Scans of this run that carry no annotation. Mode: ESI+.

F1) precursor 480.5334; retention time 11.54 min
{"ms2": {"478.521": 0.293,"477.784": 0.317,"460.371": 0.299,"441.302": 0.366,"438.961": 0.305,"343.188": 0.604,"307.200": 0.293,"257.268": 0.414,"256.263": 1.000,"254.295": 0.299,"247.813": 0.262,"229.246": 0.268,"228.234": 0.646,"214.221": 0.317}}

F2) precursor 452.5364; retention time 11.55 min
{"ms2": {"413.265": 0.844,"401.476": 1.000,"315.151": 0.824,"310.888": 0.882,"272.285": 0.824,"260.708": 0.844,"256.302": 0.921,"256.267": 0.863,"240.271": 0.844,"223.185": 0.921,"188.981": 0.844,"178.989": 0.961,"169.090": 0.824,"129.985": 0.863}}

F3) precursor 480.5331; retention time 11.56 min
{"ms2": {"478.499": 0.175,"477.529": 0.166,"477.465": 0.188,"467.512": 0.172,"443.244": 0.225,"441.296": 0.240,"434.523": 0.166,"381.292": 0.166,"339.163": 0.185,"312.328": 0.243,"299.313": 0.163,"256.262": 1.000,"243.948": 0.169,"228.233": 0.197}}

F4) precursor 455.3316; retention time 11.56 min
{"ms2": {"453.787": 0.154,"453.521": 0.694,"453.340": 0.122,"452.517": 1.000,"411.320": 0.114,"401.978": 0.109,"315.154": 0.138,"255.286": 0.109,"254.292": 0.122,"250.741": 0.106,"242.286": 0.101,"187.041": 0.136,"147.121": 0.101,"139.954": 0.130}}

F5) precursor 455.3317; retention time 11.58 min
{"ms2": {"453.523": 1.000,"453.409": 0.104,"453.330": 0.104,"453.298": 0.094,"453.230": 0.127,"452.963": 0.087,"452.517": 0.973,"448.157": 0.081,"423.752": 0.088,"386.183": 0.099,"380.163": 0.092,"347.137": 0.092,"158.971": 0.083,"139.151": 0.085}}

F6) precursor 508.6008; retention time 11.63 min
{"ms2": {"506.523": 0.336,"505.446": 0.258,"470.382": 0.306,"470.328": 0.646,"469.324": 1.000,"439.151": 0.288,"413.260": 0.214,"371.276": 0.245,"371.159": 0.432,"308.262": 0.223,"302.219": 0.214,"284.188": 0.223,"256.264": 0.306,"158.965": 0.223}}

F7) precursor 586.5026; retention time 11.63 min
{"ms2": {"584.498": 0.680,"584.439": 0.540,"584.384": 0.550,"583.466": 0.700,"583.436": 0.540,"582.486": 0.520,"563.655": 0.550,"544.358": 0.470,"484.343": 1.000,"358.307": 0.480,"336.938": 0.530,"302.759": 0.470,"278.241": 0.510,"243.945": 0.660}}

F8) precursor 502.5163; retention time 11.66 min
{"ms2": {"500.515": 0.782,"499.377": 0.475,"477.787": 0.191,"476.018": 0.226,"466.318": 0.191,"444.334": 0.183,"442.220": 0.179,"441.234": 0.230,"339.709": 0.195,"294.931": 0.226,"227.963": 0.311,"226.952": 1.000,"184.892": 0.175,"137.127": 0.175}}

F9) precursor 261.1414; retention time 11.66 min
{"ms2": {"259.141": 1.000,"259.115": 0.814,"258.319": 0.418,"258.277": 0.465,"216.973": 0.407,"180.984": 0.418,"178.990": 0.663,"121.969": 0.523,"64.957": 0.442}}

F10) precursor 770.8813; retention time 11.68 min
{"ms2": {"767.845": 0.153,"767.744": 0.164,"703.022": 0.178,"637.038": 0.122,"635.027": 0.243,"567.026": 0.452,"499.020": 0.607,"431.015": 0.979,"364.020": 0.144,"363.010": 0.224,"295.006": 0.138,"228.009": 0.144,"227.006": 1.000,"159.003": 0.396}}

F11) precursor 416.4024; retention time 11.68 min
{"ms2": {"414.444": 0.589,"414.365": 1.000,"414.302": 0.931,"374.246": 0.644,"323.929": 0.562,"321.205": 0.630,"303.257": 0.534}}

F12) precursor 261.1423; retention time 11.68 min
{"ms2": {"259.204": 0.703,"259.177": 0.944,"259.144": 0.666,"249.202": 0.852,"232.910": 0.648,"228.166": 0.926,"206.158": 0.926,"180.987": 0.963,"179.035": 1.000,"147.988": 1.000}}

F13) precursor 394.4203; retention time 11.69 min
{"ms2": {"392.719": 0.740,"392.352": 0.545,"357.218": 0.480,"323.342": 0.520,"256.140": 0.467,"227.004": 1.000,"212.241": 0.480,"211.106": 0.545,"193.142": 0.623,"156.174": 0.584,"138.122": 0.533,"95.884": 0.520}}

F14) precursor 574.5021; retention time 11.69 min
{"ms2": {"572.700": 0.559,"572.579": 0.441,"570.530": 0.447,"558.627": 1.000,"540.987": 0.315,"536.598": 0.336,"494.582": 0.371,"466.381": 0.329,"440.276": 0.371,"431.016": 0.587,"317.311": 0.315,"306.967": 0.315,"244.275": 0.343,"173.064": 0.406}}

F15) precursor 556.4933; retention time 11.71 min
{"ms2": {"554.836": 0.364,"554.706": 0.441,"554.653": 0.385,"554.611": 0.552,"553.882": 0.392,"553.639": 0.811,"553.608": 1.000,"535.749": 0.538,"527.093": 0.413,"513.531": 0.371,"353.066": 0.406,"349.339": 0.336,"276.231": 0.364,"227.064": 0.406}}

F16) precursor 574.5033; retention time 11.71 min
{"ms2": {"572.788": 1.000,"572.727": 0.786,"571.696": 0.771,"571.610": 0.600,"559.749": 0.657,"500.693": 0.657,"463.027": 0.643,"446.822": 0.786,"442.520": 0.571,"421.929": 0.700,"335.345": 0.643,"307.038": 0.672,"227.058": 1.000,"160.199": 0.571}}

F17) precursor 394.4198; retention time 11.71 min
{"ms2": {"392.436": 0.649,"392.399": 0.441,"327.349": 0.532,"254.901": 0.519,"251.834": 0.571,"244.061": 0.467,"243.961": 0.545,"228.053": 0.454,"227.060": 0.364,"166.148": 0.532,"159.041": 1.000,"142.188": 0.597,"130.050": 0.467,"111.130": 0.519}}

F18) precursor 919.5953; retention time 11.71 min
{"ms2": {"918.021": 1.000,"901.987": 0.440,"833.951": 0.313,"832.950": 0.379,"815.934": 0.317,"645.578": 0.332,"524.852": 0.263,"523.848": 0.625,"522.847": 0.992,"503.491": 0.459,"499.130": 0.278,"441.510": 0.282,"431.115": 0.355,"363.096": 0.301}}

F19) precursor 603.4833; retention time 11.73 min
{"ms2": {"601.770": 1.000,"600.775": 0.359,"567.150": 0.340,"502.735": 0.291,"469.551": 0.388,"365.105": 0.281,"363.104": 0.461,"345.068": 0.301,"344.728": 0.286,"291.336": 0.267,"266.090": 0.442,"235.270": 0.262,"227.061": 0.714,"122.155": 0.422}}

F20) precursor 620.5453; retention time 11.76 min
{"ms2": {"618.812": 1.000,"618.724": 0.622,"617.773": 0.817,"617.716": 0.585,"583.210": 0.634,"581.780": 0.854,"519.108": 0.598,"421.086": 0.915,"363.106": 0.585,"339.353": 0.598,"227.063": 0.537,"224.210": 0.549,"159.037": 0.549,"122.158": 0.708}}

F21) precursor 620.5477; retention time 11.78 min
{"ms2": {"618.812": 1.000,"618.732": 0.618,"617.824": 0.783,"617.781": 0.484,"617.719": 0.745,"617.542": 0.318,"602.798": 0.395,"523.876": 0.389,"483.577": 0.701,"431.123": 0.389,"363.101": 0.331,"295.301": 0.331,"227.059": 0.573,"159.038": 0.318}}

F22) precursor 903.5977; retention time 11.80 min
{"ms2": {"887.977": 0.227,"885.982": 0.300,"825.932": 0.205,"771.235": 0.467,"703.208": 0.492,"635.183": 0.603,"567.166": 0.259,"499.142": 0.297,"466.762": 0.540,"431.125": 0.413,"363.102": 0.265,"228.063": 0.385,"227.061": 1.000,"159.038": 0.353}}

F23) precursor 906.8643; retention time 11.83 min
{"ms2": {"905.198": 0.098,"905.062": 0.133,"904.999": 0.183,"903.997": 0.192,"903.055": 0.107,"854.968": 0.087,"771.232": 0.147,"703.196": 0.198,"635.188": 0.275,"567.157": 0.198,"499.130": 0.137,"363.099": 0.238,"227.062": 1.000,"135.069": 0.083}}

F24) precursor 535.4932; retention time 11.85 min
{"ms2": {"533.731": 0.701,"533.577": 0.198,"532.732": 1.000,"532.616": 0.200,"527.605": 0.145,"518.813": 0.121,"497.599": 0.275,"490.079": 0.118,"469.560": 0.140,"266.090": 0.123,"228.077": 0.130,"227.062": 0.232,"151.155": 0.111,"146.187": 0.126}}

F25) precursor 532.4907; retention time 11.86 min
{"ms2": {"530.787": 0.786,"530.063": 0.325,"529.799": 0.595,"529.628": 0.500,"529.559": 0.349,"488.708": 0.436,"434.447": 0.333,"363.099": 0.429,"227.062": 1.000,"189.188": 0.373,"182.913": 0.444,"159.043": 0.524,"149.128": 0.405,"133.151": 0.333}}

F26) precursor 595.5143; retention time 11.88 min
{"ms2": {"562.627": 0.505,"537.858": 0.545,"497.597": 0.737,"494.775": 0.596,"493.802": 0.505,"492.795": 0.505,"431.129": 0.495,"363.101": 1.000,"320.342": 0.485,"227.058": 0.656,"214.266": 0.667,"183.151": 0.626,"159.039": 0.677,"135.117": 0.525}}

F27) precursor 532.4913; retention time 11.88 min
{"ms2": {"530.787": 0.319,"530.743": 0.227,"530.623": 0.241,"530.085": 0.278,"529.563": 0.255,"473.036": 0.213,"450.253": 0.208,"363.097": 0.245,"304.368": 0.213,"227.062": 1.000,"184.997": 0.222,"159.043": 0.278,"136.176": 0.241,"49.959": 0.204}}

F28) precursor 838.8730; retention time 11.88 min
{"ms2": {"772.869": 0.082,"771.204": 0.100,"703.205": 0.152,"636.188": 0.109,"635.180": 0.123,"586.120": 0.084,"569.161": 0.141,"567.160": 0.275,"499.144": 0.149,"431.125": 0.177,"363.099": 0.157,"295.078": 0.104,"227.061": 1.000,"159.043": 0.183}}

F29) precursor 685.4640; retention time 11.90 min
{"ms2": {"683.867": 0.328,"683.804": 0.718,"683.758": 1.000,"681.891": 0.395,"681.752": 0.316,"617.778": 0.390,"509.672": 0.282,"497.504": 0.345,"431.121": 0.384,"429.296": 0.288,"395.035": 0.277,"227.059": 0.480,"214.231": 0.311,"159.051": 0.316}}

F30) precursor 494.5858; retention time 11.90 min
{"ms2": {"493.017": 0.156,"492.780": 0.296,"492.690": 0.190,"491.672": 0.307,"491.142": 0.131,"486.910": 0.131,"455.522": 0.125,"454.980": 0.125,"363.104": 0.261,"243.216": 0.131,"231.169": 0.142,"227.062": 1.000,"226.987": 0.125,"220.083": 0.131}}

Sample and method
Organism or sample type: Cyanobacteria
MS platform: maXis
Preparation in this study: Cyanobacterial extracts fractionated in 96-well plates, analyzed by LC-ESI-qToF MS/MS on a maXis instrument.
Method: LC-ESI-qToF MS/MS, maXis
Data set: Cyanobacteria
Accession: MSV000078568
